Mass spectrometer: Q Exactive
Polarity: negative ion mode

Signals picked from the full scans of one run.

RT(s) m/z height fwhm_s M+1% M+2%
325 129.024 7.2e4 15 - -
325 255.063 5.5e4 26 - -
325 191.029 5.2e4 9 - -
325 151.052 5.0e4 23 - -
325 140.036 4.1e4 24 - -
327 318.065 8.5e4 41 23 -
327 179.057 6.2e4 70 - -
327 378.049 4.0e4 17 - -
330 111.020 2.2e5 11 - -
331 146.025 4.5e4 18 - -
331 163.018 4.3e4 6 - -
331 350.043 4.3e4 33 - -
333 171.042 1.7e5 21 - -
334 111.020 2.5e5 27 - -
334 433.081 7.9e4 25 - -
334 157.051 5.1e4 9 - -
334 185.155 4.8e4 7 - -
334 206.068 3.9e4 16 - -
334 250.145 3.8e4 6 - -
336 261.062 2.4e5 34 15 -
336 201.041 7.0e4 31 - -
336 145.010 6.0e4 6 - -
336 188.029 4.5e4 16 - -
337 795.149 3.9e4 12 - -
337 125.025 3.7e4 7 - -
337 168.031 3.7e4 6 - -
339 128.980 9.0e4 18 - -
339 129.024 8.7e4 16 - -
339 378.037 7.2e4 33 - -
339 190.950 6.5e4 18 - -
339 820.576 4.0e4 10 - -
339 460.079 3.8e4 22 - -
340 379.034 2.6e5 36 - -
340 461.075 1.6e5 12 - -
340 129.015 1.2e5 16 - -
340 171.030 9.1e4 49 - -
340 422.047 9.0e4 18 - -
340 313.019 5.2e4 43 - -
340 129.026 4.2e4 6 - -
340 231.052 3.9e4 28 - -
340 243.063 3.9e4 12 - -
340 443.027 3.7e4 25 - -
342 391.054 7.0e4 12 - -
342 163.080 4.6e4 19 - -
343 159.030 2.0e5 24 - -
343 129.015 1.1e5 9 - -
343 199.013 6.9e4 30 - -
343 275.089 4.5e4 7 - -
345 156.031 1.2e5 43 - -
345 97.030 6.1e4 19 - -
345 372.039 4.5e4 22 - -
345 166.051 3.7e4 6 - -
346 395.065 3.7e5 9 - -
346 376.070 2.9e5 3 - -
346 410.048 2.2e5 26 - -
346 423.060 1.8e5 15 - -
346 191.011 1.5e5 18 - -
346 289.038 1.1e5 12 - -
346 435.041 1.1e5 51 - -
346 406.045 8.9e4 31 - -
346 190.951 8.5e4 6 - -
346 422.060 7.6e4 19 - -
346 404.066 6.6e4 9 - -
346 96.970 6.5e4 12 - -
346 173.002 6.3e4 10 - -
346 439.055 6.0e4 29 - -
346 425.004 5.9e4 16 - -
346 96.009 5.9e4 69 - -
346 130.051 5.7e4 6 - -
346 403.034 5.5e4 28 - -
346 441.071 5.4e4 4 - -
346 397.044 4.9e4 4 - -
346 375.074 4.7e4 4 - -
346 389.066 4.6e4 4 - -
346 417.048 4.5e4 16 - -
346 422.076 4.4e4 4 - -
346 437.039 4.3e4 13 - -
346 140.036 4.2e4 6 - -
346 335.080 3.7e4 30 - -
348 392.049 2.6e5 27 - -
348 116.983 1.4e5 30 - -
348 217.017 1.4e5 49 - -
348 320.069 1.1e5 14 - -
348 350.063 1.0e5 22 - -
348 479.069 1.0e5 15 - -
348 346.032 5.1e4 7 - -
348 188.021 4.6e4 12 - -
348 288.976 4.0e4 10 - -
349 384.098 6.8e4 26 - -
349 191.039 3.3e5 33 - -
349 200.021 3.2e5 34 - -
349 220.047 2.5e5 52 - -
349 131.024 2.5e5 40 - -
349 317.016 2.2e5 37 15 -
349 369.008 1.8e5 25 - -
349 129.059 1.4e5 15 - -
349 417.030 1.3e5 41 20 -
349 400.034 9.3e4 21 - -
349 372.027 8.9e4 31 - -
349 152.036 8.9e4 99 - -
